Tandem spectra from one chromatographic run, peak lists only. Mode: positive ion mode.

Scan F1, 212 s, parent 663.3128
	628.342 (1000)
	629.345 (374)
	175.117 (319)
	386.166 (215)
	136.074 (196)
	202.081 (186)
	86.092 (153)
	145.058 (144)
	242.112 (139)
	285.119 (138)

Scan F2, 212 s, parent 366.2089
	129.098 (1000)
	86.092 (848)
	159.089 (696)
	217.117 (677)
	173.128 (619)
	84.076 (555)
	170.059 (418)
	120.078 (297)
	132.078 (213)
	70.060 (208)

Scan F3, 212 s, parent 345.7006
	187.143 (1000)
	86.092 (454)
	120.078 (433)
	129.099 (279)
	84.076 (224)
	70.059 (151)
	110.069 (144)
	143.116 (118)
	188.146 (105)
	186.122 (100)

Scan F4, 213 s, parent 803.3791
	415.257 (1000)
	311.136 (707)
	555.206 (689)
	668.289 (564)
	245.077 (555)
	242.113 (548)
	224.103 (521)
	371.120 (469)
	185.091 (468)
	217.081 (427)

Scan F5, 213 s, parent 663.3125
	628.342 (1000)
	629.345 (364)
	175.117 (237)
	202.081 (190)
	155.080 (189)
	145.058 (188)
	285.121 (177)
	368.158 (170)
	386.168 (162)
	136.073 (115)

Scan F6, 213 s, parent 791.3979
	435.192 (1000)
	286.177 (506)
	173.090 (352)
	251.105 (260)
	436.195 (226)
	268.131 (183)
	506.230 (182)
	185.091 (175)
	357.215 (156)
	286.140 (128)

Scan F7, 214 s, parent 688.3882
	387.226 (1000)
	215.137 (426)
	199.107 (400)
	86.092 (392)
	187.143 (387)
	252.134 (363)
	388.233 (321)
	173.091 (314)
	474.255 (302)
	270.144 (297)

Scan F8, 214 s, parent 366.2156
	120.078 (1000)
	129.099 (794)
	173.126 (683)
	86.093 (634)
	84.076 (338)
	186.120 (219)
	72.076 (121)
	128.106 (114)
	159.090 (102)
	221.133 (102)

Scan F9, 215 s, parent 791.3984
	435.192 (1000)
	286.177 (484)
	173.090 (327)
	436.196 (242)
	251.106 (234)
	506.231 (159)
	268.130 (154)
	357.214 (149)
	286.141 (143)
	185.091 (123)

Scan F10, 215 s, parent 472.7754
	129.100 (1000)
	86.092 (850)
	84.076 (428)
	229.154 (383)
	132.100 (308)
	110.068 (282)
	136.073 (276)
	120.078 (252)
	215.140 (234)
	240.134 (199)

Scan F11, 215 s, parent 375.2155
	86.092 (1000)
	215.138 (821)
	197.128 (636)
	129.099 (446)
	132.099 (291)
	102.052 (264)
	120.078 (229)
	84.076 (173)
	196.145 (167)
	84.041 (143)

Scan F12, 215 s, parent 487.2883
	86.091 (1000)
	243.109 (720)
	132.074 (605)
	129.099 (591)
	110.068 (517)
	226.083 (493)
	120.078 (353)
	209.056 (342)
	70.060 (326)
	84.076 (319)

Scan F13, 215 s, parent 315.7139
	129.100 (1000)
	86.091 (483)
	173.126 (454)
	84.076 (341)
	188.068 (163)
	128.104 (101)
	110.067 (91)
	130.103 (84)
	182.128 (83)
	120.079 (79)

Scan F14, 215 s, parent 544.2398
	86.092 (1000)
	120.078 (579)
	110.068 (487)
	136.072 (432)
	129.099 (420)
	201.124 (378)
	173.126 (352)
	84.040 (310)
	70.059 (309)
	469.169 (301)

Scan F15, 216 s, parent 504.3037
	173.127 (1000)
	159.111 (776)
	270.145 (531)
	201.122 (467)
	86.092 (300)
	187.106 (291)
	288.156 (188)
	174.129 (129)
	217.155 (101)
	271.147 (98)

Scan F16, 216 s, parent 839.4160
	474.221 (1000)
	229.117 (568)
	456.210 (461)
	573.285 (459)
	345.176 (438)
	267.132 (436)
	545.295 (398)
	201.122 (396)
	246.109 (366)
	120.077 (357)

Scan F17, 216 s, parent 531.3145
	200.139 (1000)
	297.156 (403)
	228.134 (398)
	159.111 (359)
	187.107 (224)
	86.092 (220)
	183.112 (171)
	155.115 (159)
	315.165 (143)
	201.140 (108)

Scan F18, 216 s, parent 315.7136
	129.099 (1000)
	86.092 (914)
	173.127 (435)
	84.077 (430)
	195.147 (301)
	157.131 (298)
	132.099 (245)
	70.061 (194)
	120.078 (172)
	110.067 (171)

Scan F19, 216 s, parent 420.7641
	86.092 (1000)
	129.100 (817)
	143.115 (757)
	155.079 (639)
	284.126 (622)
	173.090 (538)
	102.051 (462)
	120.078 (360)
	84.076 (316)
	186.124 (304)

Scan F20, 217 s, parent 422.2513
	129.099 (1000)
	86.092 (873)
	173.090 (709)
	102.051 (659)
	84.076 (500)
	283.140 (384)
	186.123 (381)
	284.124 (301)
	120.077 (283)
	155.079 (280)

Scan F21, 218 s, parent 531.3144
	200.138 (1000)
	228.133 (551)
	86.091 (466)
	297.156 (406)
	159.110 (398)
	183.112 (290)
	187.105 (244)
	155.115 (231)
	129.100 (221)
	141.098 (164)

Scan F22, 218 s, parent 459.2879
	86.091 (1000)
	189.086 (448)
	143.116 (410)
	129.100 (349)
	171.112 (302)
	110.067 (271)
	217.080 (253)
	136.072 (246)
	215.138 (230)
	72.074 (196)

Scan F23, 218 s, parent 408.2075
	86.092 (1000)
	110.068 (968)
	120.077 (573)
	129.099 (389)
	157.131 (360)
	84.076 (273)
	70.060 (218)
	253.093 (217)
	136.074 (190)
	349.124 (166)

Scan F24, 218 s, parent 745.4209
	745.421 (1000)
	110.067 (187)
	201.123 (151)
	86.090 (149)
	215.139 (141)
	136.072 (136)
	211.146 (134)
	129.101 (131)
	243.133 (121)
	197.126 (99)

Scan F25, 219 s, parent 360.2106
	201.122 (1000)
	86.092 (879)
	120.077 (395)
	213.123 (363)
	183.111 (319)
	141.100 (285)
	70.060 (268)
	129.098 (254)
	132.099 (251)
	200.139 (240)

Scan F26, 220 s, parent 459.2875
	86.092 (1000)
	110.066 (406)
	189.085 (355)
	120.078 (305)
	201.122 (271)
	136.073 (234)
	229.118 (231)
	199.180 (225)
	129.098 (210)
	70.060 (192)

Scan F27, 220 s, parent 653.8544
	209.139 (1000)
	110.067 (906)
	129.099 (744)
	237.134 (713)
	594.289 (694)
	366.179 (362)
	86.092 (359)
	246.181 (352)
	240.134 (332)
	348.167 (319)

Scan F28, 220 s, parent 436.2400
	110.068 (1000)
	209.138 (817)
	129.099 (688)
	348.168 (569)
	237.135 (461)
	86.092 (412)
	84.076 (367)
	120.078 (364)
	366.179 (322)
	164.116 (311)

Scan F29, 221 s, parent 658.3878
	658.389 (1000)
	253.166 (201)
	399.236 (161)
	86.091 (112)
	129.099 (102)
	225.122 (85)
	110.067 (76)
	209.141 (75)
	243.135 (75)
	260.158 (71)

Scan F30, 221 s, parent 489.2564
	86.092 (1000)
	245.077 (483)
	199.070 (415)
	217.082 (329)
	201.123 (299)
	129.100 (260)
	227.067 (219)
	181.058 (216)
	102.051 (216)
	120.077 (214)

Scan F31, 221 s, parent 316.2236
	86.092 (1000)
	188.069 (914)
	159.090 (896)
	157.132 (587)
	132.078 (378)
	144.079 (285)
	130.062 (261)
	170.060 (204)
	205.098 (177)
	120.078 (164)

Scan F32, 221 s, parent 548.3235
	136.073 (1000)
	86.091 (913)
	199.180 (540)
	325.187 (524)
	244.165 (453)
	159.089 (360)
	231.095 (359)
	84.076 (276)
	129.099 (271)
	203.101 (239)

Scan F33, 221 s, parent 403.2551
	86.091 (1000)
	157.132 (547)
	185.128 (326)
	129.098 (267)
	110.066 (203)
	84.076 (184)
	159.077 (180)
	187.142 (171)
	120.078 (168)
	131.078 (146)

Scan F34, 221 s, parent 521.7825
	136.073 (1000)
	86.092 (700)
	124.084 (486)
	129.099 (427)
	120.077 (360)
	201.121 (272)
	246.133 (249)
	157.129 (218)
	232.136 (186)
	70.060 (180)

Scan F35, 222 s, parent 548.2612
	136.073 (1000)
	86.092 (464)
	244.164 (293)
	159.090 (234)
	199.180 (224)
	129.100 (187)
	325.185 (184)
	84.076 (175)
	231.097 (159)
	110.068 (153)

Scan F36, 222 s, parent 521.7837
	136.074 (1000)
	86.092 (791)
	201.123 (603)
	129.100 (372)
	120.078 (362)
	84.077 (312)
	157.132 (259)
	242.147 (238)
	70.060 (223)
	229.117 (214)

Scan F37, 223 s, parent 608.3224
	159.089 (1000)
	234.108 (715)
	129.098 (479)
	173.127 (457)
	147.073 (427)
	217.082 (404)
	130.048 (371)
	298.156 (349)
	110.068 (312)
	86.092 (304)

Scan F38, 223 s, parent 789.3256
	406.174 (1000)
	207.111 (731)
	461.216 (684)
	303.112 (535)
	444.190 (533)
	172.071 (472)
	136.072 (465)
	235.106 (448)
	253.118 (401)
	347.135 (355)

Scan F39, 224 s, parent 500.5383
	120.077 (1000)
	86.092 (389)
	129.100 (354)
	110.068 (348)
	113.067 (322)
	386.171 (198)
	267.107 (168)
	102.049 (157)
	233.164 (152)
	136.073 (133)

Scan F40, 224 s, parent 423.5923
	129.100 (1000)
	186.123 (715)
	86.091 (351)
	84.076 (328)
	283.142 (252)
	285.193 (247)
	70.059 (208)
	267.182 (198)
	398.279 (169)
	196.107 (149)

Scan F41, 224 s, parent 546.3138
	86.092 (1000)
	173.090 (883)
	145.094 (833)
	136.073 (642)
	201.122 (632)
	203.104 (555)
	302.134 (537)
	70.060 (423)
	215.139 (390)
	120.078 (363)

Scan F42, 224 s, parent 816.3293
	245.077 (1000)
	455.179 (883)
	86.092 (618)
	229.119 (618)
	340.154 (559)
	409.172 (513)
	360.103 (414)
	312.156 (406)
	456.181 (363)
	217.082 (241)

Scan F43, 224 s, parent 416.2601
	156.075 (1000)
	86.092 (884)
	355.283 (841)
	129.099 (724)
	110.068 (661)
	383.278 (612)
	270.193 (469)
	225.171 (456)
	242.198 (455)
	70.060 (419)

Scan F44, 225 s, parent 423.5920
	129.100 (1000)
	186.122 (676)
	86.092 (565)
	84.076 (449)
	285.192 (323)
	283.140 (235)
	267.182 (226)
	70.061 (203)
	398.275 (194)
	227.103 (153)

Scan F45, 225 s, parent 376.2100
	86.091 (1000)
	243.133 (425)
	215.138 (375)
	120.078 (374)
	197.128 (349)
	110.068 (307)
	132.100 (273)
	102.051 (265)
	187.142 (256)
	129.100 (201)

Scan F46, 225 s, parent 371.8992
	86.092 (1000)
	143.116 (375)
	215.137 (363)
	129.100 (319)
	243.134 (242)
	197.127 (222)
	136.073 (220)
	102.051 (191)
	70.060 (164)
	233.128 (132)

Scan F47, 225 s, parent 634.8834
	129.099 (1000)
	186.123 (534)
	120.077 (491)
	136.074 (478)
	267.183 (478)
	86.091 (412)
	285.192 (311)
	215.139 (307)
	70.060 (264)
	227.102 (237)

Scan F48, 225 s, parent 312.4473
	120.077 (1000)
	156.074 (142)
	110.067 (119)
	86.092 (104)
	242.198 (89)
	121.081 (88)
	70.061 (73)
	270.193 (69)
	129.099 (60)
	157.106 (56)

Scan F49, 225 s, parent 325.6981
	136.073 (1000)
	129.099 (497)
	84.076 (404)
	86.091 (329)
	182.081 (321)
	165.054 (300)
	299.207 (200)
	120.078 (191)
	186.122 (166)
	119.045 (153)

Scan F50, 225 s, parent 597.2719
	120.077 (1000)
	235.108 (892)
	246.090 (853)
	207.111 (812)
	333.124 (686)
	86.092 (658)
	104.049 (645)
	173.127 (463)
	315.112 (431)
	136.073 (408)

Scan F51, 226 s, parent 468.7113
	159.089 (1000)
	170.058 (703)
	129.100 (604)
	132.078 (394)
	84.076 (334)
	130.062 (262)
	104.049 (240)
	240.133 (174)
	86.092 (157)
	190.066 (150)

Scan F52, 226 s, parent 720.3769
	373.137 (1000)
	355.126 (636)
	472.204 (593)
	203.067 (435)
	304.113 (362)
	86.092 (318)
	286.103 (307)
	490.216 (307)
	374.138 (250)
	454.195 (236)

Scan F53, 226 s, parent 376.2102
	86.092 (1000)
	132.099 (289)
	120.077 (260)
	215.138 (232)
	197.129 (220)
	129.098 (212)
	157.132 (199)
	110.067 (181)
	102.052 (178)
	243.134 (157)

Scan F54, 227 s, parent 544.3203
	86.092 (1000)
	173.127 (538)
	203.102 (324)
	129.100 (313)
	201.123 (273)
	136.073 (225)
	331.125 (207)
	199.178 (196)
	110.067 (193)
	70.060 (189)

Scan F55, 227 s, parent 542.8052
	86.092 (1000)
	203.102 (691)
	231.099 (437)
	199.179 (407)
	183.147 (339)
	129.099 (313)
	70.060 (283)
	211.144 (235)
	197.127 (230)
	325.187 (230)

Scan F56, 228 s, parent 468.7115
	159.090 (1000)
	136.073 (549)
	129.099 (502)
	170.059 (470)
	86.093 (412)
	120.076 (345)
	84.076 (320)
	124.085 (315)
	132.078 (285)
	104.049 (276)

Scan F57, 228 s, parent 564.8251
	136.073 (1000)
	249.159 (521)
	326.146 (406)
	215.139 (278)
	129.099 (275)
	212.102 (273)
	86.092 (208)
	277.155 (168)
	84.076 (130)
	120.078 (124)

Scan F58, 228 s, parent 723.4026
	86.092 (1000)
	199.179 (682)
	231.097 (499)
	203.101 (430)
	325.187 (390)
	227.174 (389)
	120.077 (315)
	129.099 (283)
	183.147 (254)
	211.142 (247)

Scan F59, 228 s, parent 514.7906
	86.091 (1000)
	159.112 (664)
	187.107 (490)
	120.078 (486)
	215.137 (377)
	129.100 (364)
	187.144 (329)
	110.067 (270)
	201.122 (268)
	143.079 (254)

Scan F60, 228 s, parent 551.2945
	86.092 (1000)
	129.100 (753)
	120.078 (667)
	136.074 (565)
	84.076 (496)
	215.137 (493)
	70.060 (386)
	110.068 (383)
	102.051 (345)
	186.121 (205)

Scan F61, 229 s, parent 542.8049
	86.092 (1000)
	120.077 (577)
	203.102 (514)
	70.060 (420)
	231.097 (339)
	183.149 (295)
	199.180 (282)
	129.099 (282)
	249.124 (259)
	102.051 (199)

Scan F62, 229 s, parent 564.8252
	136.073 (1000)
	129.099 (642)
	249.160 (552)
	326.147 (389)
	277.156 (302)
	215.139 (298)
	86.092 (241)
	328.196 (220)
	212.101 (198)
	120.079 (183)

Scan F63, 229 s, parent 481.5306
	120.078 (1000)
	110.067 (530)
	86.092 (426)
	113.068 (267)
	129.099 (264)
	136.073 (199)
	84.076 (197)
	267.110 (147)
	70.060 (144)
	104.048 (142)

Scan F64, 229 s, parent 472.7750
	86.092 (1000)
	129.100 (479)
	143.115 (452)
	120.078 (357)
	110.068 (225)
	136.071 (203)
	84.077 (174)
	199.181 (171)
	215.140 (162)
	70.060 (162)

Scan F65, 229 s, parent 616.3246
	136.074 (1000)
	86.092 (802)
	120.077 (619)
	129.099 (527)
	215.137 (495)
	243.133 (464)
	187.107 (366)
	166.084 (330)
	110.067 (234)
	70.061 (225)

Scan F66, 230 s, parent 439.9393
	129.099 (1000)
	86.091 (978)
	110.067 (956)
	70.060 (710)
	355.281 (646)
	120.078 (625)
	227.112 (600)
	383.278 (552)
	229.153 (481)
	225.169 (480)

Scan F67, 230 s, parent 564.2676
	129.099 (1000)
	217.081 (757)
	136.073 (732)
	226.154 (657)
	245.078 (612)
	120.077 (425)
	520.278 (396)
	355.199 (372)
	237.122 (366)
	102.050 (327)

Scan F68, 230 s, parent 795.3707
	169.095 (1000)
	300.138 (849)
	580.278 (600)
	384.187 (458)
	463.204 (356)
	216.097 (349)
	141.099 (268)
	267.119 (241)
	281.149 (236)
	435.209 (234)

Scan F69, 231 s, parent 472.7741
	86.091 (1000)
	129.099 (575)
	120.077 (417)
	243.132 (415)
	185.164 (384)
	70.060 (313)
	201.121 (286)
	72.075 (266)
	197.128 (236)
	187.143 (235)

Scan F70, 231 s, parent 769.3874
	628.341 (1000)
	185.163 (880)
	213.159 (538)
	175.118 (349)
	86.092 (338)
	629.346 (297)
	361.184 (177)
	386.167 (153)
	72.075 (148)
	285.121 (142)

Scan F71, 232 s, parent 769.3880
	628.342 (1000)
	185.163 (875)
	213.159 (433)
	86.092 (381)
	175.117 (371)
	629.345 (313)
	72.075 (158)
	361.185 (146)
	386.167 (122)
	368.157 (117)

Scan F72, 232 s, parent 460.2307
	84.077 (1000)
	159.091 (966)
	130.062 (854)
	129.099 (626)
	86.092 (478)
	118.083 (470)
	215.139 (371)
	187.104 (257)
	173.128 (221)
	72.075 (181)

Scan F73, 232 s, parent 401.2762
	86.092 (1000)
	120.077 (685)
	143.115 (368)
	229.154 (349)
	199.180 (337)
	70.060 (332)
	129.099 (238)
	72.075 (179)
	173.127 (176)
	175.109 (175)

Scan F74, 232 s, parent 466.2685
	129.100 (1000)
	86.092 (863)
	157.131 (757)
	185.128 (533)
	120.077 (412)
	173.127 (361)
	136.074 (282)
	110.067 (276)
	268.129 (246)
	167.081 (223)

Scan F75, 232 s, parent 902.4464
	615.337 (1000)
	383.193 (686)
	496.278 (300)
	616.336 (294)
	155.080 (173)
	268.167 (171)
	384.195 (169)
	468.283 (129)
	288.117 (119)
	442.190 (111)

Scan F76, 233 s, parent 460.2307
	130.062 (1000)
	86.091 (937)
	129.099 (881)
	84.076 (875)
	159.090 (734)
	120.077 (405)
	118.083 (375)
	72.076 (374)
	201.122 (374)
	187.105 (354)

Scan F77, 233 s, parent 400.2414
	120.077 (1000)
	143.115 (475)
	70.059 (290)
	86.092 (260)
	173.127 (224)
	129.100 (223)
	157.094 (189)
	255.145 (180)
	185.090 (178)
	72.076 (149)

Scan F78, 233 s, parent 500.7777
	159.090 (1000)
	215.138 (884)
	173.127 (846)
	86.092 (330)
	129.100 (310)
	70.060 (281)
	298.155 (259)
	170.058 (202)
	315.182 (163)
	160.091 (161)

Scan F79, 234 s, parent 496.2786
	173.127 (1000)
	159.089 (969)
	129.099 (804)
	215.138 (789)
	86.092 (713)
	70.060 (492)
	110.068 (431)
	120.078 (369)
	298.157 (311)
	170.058 (245)

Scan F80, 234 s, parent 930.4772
	403.184 (1000)
	415.217 (356)
	227.102 (216)
	404.189 (205)
	397.207 (195)
	316.150 (190)
	516.270 (182)
	387.225 (158)
	298.143 (147)
	500.309 (147)

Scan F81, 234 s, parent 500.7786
	159.090 (1000)
	215.139 (833)
	173.127 (831)
	70.060 (401)
	129.099 (385)
	86.092 (318)
	298.155 (201)
	254.114 (173)
	170.058 (169)
	131.078 (165)

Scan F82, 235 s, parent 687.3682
	372.152 (1000)
	244.092 (690)
	457.243 (332)
	187.071 (277)
	285.118 (270)
	485.237 (252)
	86.091 (229)
	203.138 (199)
	315.130 (199)
	187.144 (195)

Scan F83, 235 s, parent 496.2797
	215.139 (1000)
	86.091 (839)
	129.099 (835)
	159.089 (832)
	173.127 (810)
	120.077 (604)
	136.072 (559)
	70.060 (465)
	212.102 (404)
	130.048 (397)

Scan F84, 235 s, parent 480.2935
	129.099 (1000)
	86.091 (770)
	186.122 (660)
	84.076 (608)
	70.060 (391)
	120.078 (383)
	187.143 (360)
	143.115 (346)
	110.067 (246)
	455.297 (242)

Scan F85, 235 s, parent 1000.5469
	471.257 (1000)
	472.259 (240)
	325.188 (222)
	212.102 (190)
	584.340 (156)
	996.551 (147)
	498.303 (130)
	413.216 (123)
	260.159 (109)
	314.147 (99)

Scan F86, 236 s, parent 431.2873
	86.092 (1000)
	173.127 (949)
	201.123 (223)
	120.077 (124)
	231.170 (103)
	129.099 (98)
	174.130 (84)
	118.082 (49)
	199.178 (42)
	159.089 (40)

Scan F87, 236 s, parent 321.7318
	86.092 (1000)
	143.115 (527)
	147.110 (394)
	130.083 (294)
	246.181 (220)
	225.097 (209)
	199.180 (201)
	84.076 (194)
	129.100 (149)
	185.164 (135)

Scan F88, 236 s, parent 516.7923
	86.092 (1000)
	129.100 (925)
	145.095 (636)
	173.090 (539)
	120.077 (433)
	84.076 (380)
	268.130 (333)
	136.073 (286)
	70.060 (213)
	260.197 (189)

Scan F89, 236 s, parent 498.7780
	86.091 (1000)
	131.078 (873)
	129.100 (564)
	212.102 (530)
	136.073 (512)
	173.127 (480)
	130.047 (475)
	159.089 (475)
	120.077 (414)
	147.074 (360)

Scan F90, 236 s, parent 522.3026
	86.091 (1000)
	129.099 (610)
	120.078 (472)
	136.072 (390)
	201.123 (383)
	110.068 (331)
	186.122 (315)
	199.181 (271)
	70.060 (253)
	263.140 (200)

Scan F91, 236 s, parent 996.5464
	471.257 (1000)
	325.186 (246)
	584.346 (208)
	212.102 (195)
	472.260 (180)
	526.297 (163)
	260.162 (155)
	996.532 (111)
	498.303 (106)
	86.093 (98)

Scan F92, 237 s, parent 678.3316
	263.139 (1000)
	159.089 (633)
	86.091 (576)
	136.073 (536)
	129.099 (399)
	157.131 (389)
	185.127 (324)
	110.068 (312)
	285.136 (238)
	257.142 (225)

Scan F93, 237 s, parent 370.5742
	355.283 (1000)
	86.092 (843)
	242.197 (621)
	270.193 (597)
	155.079 (555)
	284.125 (494)
	225.171 (386)
	70.059 (381)
	157.105 (379)
	129.100 (222)

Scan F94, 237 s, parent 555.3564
	86.092 (1000)
	496.361 (934)
	129.100 (841)
	555.354 (734)
	147.110 (700)
	120.078 (697)
	218.149 (613)
	284.124 (565)
	468.367 (526)
	225.171 (492)

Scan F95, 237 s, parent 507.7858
	159.089 (1000)
	173.127 (978)
	215.138 (931)
	86.092 (459)
	129.099 (447)
	70.060 (403)
	201.124 (359)
	120.078 (326)
	268.128 (281)
	160.092 (243)

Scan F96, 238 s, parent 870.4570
	628.331 (1000)
	398.168 (981)
	497.237 (500)
	629.335 (338)
	287.133 (275)
	370.174 (260)
	213.085 (254)
	739.362 (224)
	270.109 (212)
	469.241 (208)

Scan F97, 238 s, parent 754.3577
	136.073 (1000)
	182.079 (544)
	239.104 (339)
	293.113 (276)
	350.135 (223)
	749.358 (208)
	668.298 (206)
	193.096 (202)
	110.068 (151)
	102.050 (143)

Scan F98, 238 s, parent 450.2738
	129.099 (1000)
	86.092 (720)
	120.077 (448)
	157.132 (310)
	166.084 (282)
	187.143 (255)
	84.076 (253)
	185.127 (171)
	155.078 (159)
	72.076 (137)

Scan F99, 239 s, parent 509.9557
	129.099 (1000)
	84.076 (500)
	86.092 (441)
	386.180 (327)
	226.119 (278)
	186.123 (228)
	120.077 (210)
	102.052 (198)
	159.089 (186)
	215.138 (168)

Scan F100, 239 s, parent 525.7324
	129.099 (1000)
	130.062 (706)
	159.089 (664)
	273.135 (402)
	240.134 (367)
	104.049 (354)
	84.077 (327)
	86.091 (317)
	169.075 (302)
	199.085 (267)

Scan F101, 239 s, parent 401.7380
	129.099 (1000)
	86.092 (434)
	84.076 (257)
	185.054 (198)
	143.042 (135)
	88.034 (120)
	132.099 (119)
	230.076 (116)
	202.081 (76)
	385.172 (76)

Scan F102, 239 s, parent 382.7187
	129.099 (1000)
	120.077 (564)
	86.092 (403)
	84.039 (357)
	84.076 (330)
	112.084 (292)
	271.152 (256)
	226.122 (252)
	102.050 (244)
	201.123 (233)

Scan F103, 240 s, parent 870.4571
	398.168 (1000)
	628.332 (739)
	497.236 (483)
	287.135 (322)
	213.087 (305)
	136.075 (304)
	215.137 (206)
	270.111 (189)
	399.172 (178)
	86.092 (177)

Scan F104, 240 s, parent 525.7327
	129.100 (1000)
	159.090 (706)
	130.062 (554)
	86.092 (468)
	104.049 (425)
	84.076 (422)
	273.134 (355)
	240.135 (335)
	169.074 (294)
	120.078 (279)

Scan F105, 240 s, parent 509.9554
	129.099 (1000)
	86.092 (654)
	120.078 (427)
	84.076 (412)
	386.180 (410)
	226.119 (347)
	186.122 (296)
	136.074 (243)
	70.060 (229)
	102.052 (222)

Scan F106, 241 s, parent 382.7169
	120.078 (1000)
	129.100 (513)
	86.093 (390)
	201.123 (249)
	112.081 (240)
	253.169 (187)
	226.119 (167)
	84.076 (163)
	102.051 (154)
	103.052 (141)

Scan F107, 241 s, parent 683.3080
	284.196 (1000)
	187.106 (839)
	185.127 (685)
	327.131 (675)
	229.155 (410)
	86.091 (375)
	215.137 (375)
	244.092 (353)
	345.139 (310)
	318.181 (263)

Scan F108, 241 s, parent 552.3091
	110.067 (1000)
	143.114 (679)
	493.205 (675)
	72.076 (671)
	331.170 (652)
	86.092 (631)
	70.060 (482)
	136.073 (465)
	465.211 (449)
	169.131 (440)

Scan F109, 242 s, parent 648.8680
	200.138 (1000)
	86.092 (618)
	356.193 (422)
	228.133 (371)
	229.153 (324)
	197.127 (316)
	101.066 (313)
	70.060 (287)
	614.364 (240)
	136.074 (239)

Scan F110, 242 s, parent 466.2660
	86.092 (1000)
	329.158 (893)
	129.099 (843)
	240.135 (586)
	70.060 (485)
	312.132 (442)
	169.096 (413)
	298.138 (393)
	120.077 (347)
	141.099 (330)

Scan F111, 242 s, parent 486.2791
	129.099 (1000)
	86.092 (651)
	120.078 (619)
	186.123 (574)
	285.193 (284)
	215.138 (269)
	84.076 (250)
	70.059 (242)
	84.039 (212)
	267.179 (202)

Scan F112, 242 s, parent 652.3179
	200.140 (1000)
	86.092 (703)
	136.072 (661)
	129.099 (354)
	228.133 (351)
	101.068 (339)
	120.078 (315)
	614.363 (314)
	155.116 (307)
	183.111 (302)

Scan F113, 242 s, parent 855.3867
	136.073 (1000)
	182.080 (482)
	239.103 (360)
	293.113 (293)
	211.143 (271)
	350.136 (226)
	531.206 (212)
	265.117 (207)
	183.146 (189)
	741.346 (150)

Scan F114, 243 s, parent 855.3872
	136.073 (1000)
	182.081 (512)
	293.114 (406)
	239.103 (331)
	350.135 (226)
	183.148 (202)
	211.145 (202)
	265.119 (171)
	531.209 (135)
	193.095 (130)

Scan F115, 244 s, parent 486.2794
	129.100 (1000)
	120.078 (869)
	86.092 (697)
	84.076 (567)
	136.072 (450)
	328.197 (332)
	201.123 (271)
	159.090 (262)
	110.068 (238)
	130.062 (192)

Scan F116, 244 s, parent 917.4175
	578.283 (1000)
	182.080 (550)
	269.116 (490)
	86.092 (421)
	136.074 (358)
	579.286 (309)
	284.124 (301)
	201.122 (296)
	367.164 (293)
	447.189 (269)

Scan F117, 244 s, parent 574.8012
	120.078 (1000)
	136.072 (616)
	86.092 (583)
	129.100 (515)
	166.086 (407)
	70.060 (399)
	201.123 (390)
	215.138 (344)
	173.126 (332)
	187.108 (297)

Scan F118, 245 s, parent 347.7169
	110.068 (1000)
	251.151 (955)
	223.156 (760)
	86.092 (627)
	344.174 (388)
	178.132 (278)
	302.162 (247)
	132.098 (177)
	233.141 (162)
	252.152 (151)

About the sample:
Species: Homo sapiens
MS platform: maXis
Preparation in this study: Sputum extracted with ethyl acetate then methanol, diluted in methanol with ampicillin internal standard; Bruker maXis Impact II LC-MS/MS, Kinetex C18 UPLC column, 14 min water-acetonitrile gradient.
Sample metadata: clinical group: cystic fibrosis; material: sputum; method: Bruker maXis Impact II, C18 reversed-phase LC-MS/MS; extract: ethyl acetate and methanol
Project: Longitudinal CF Sputum Samples
Accession: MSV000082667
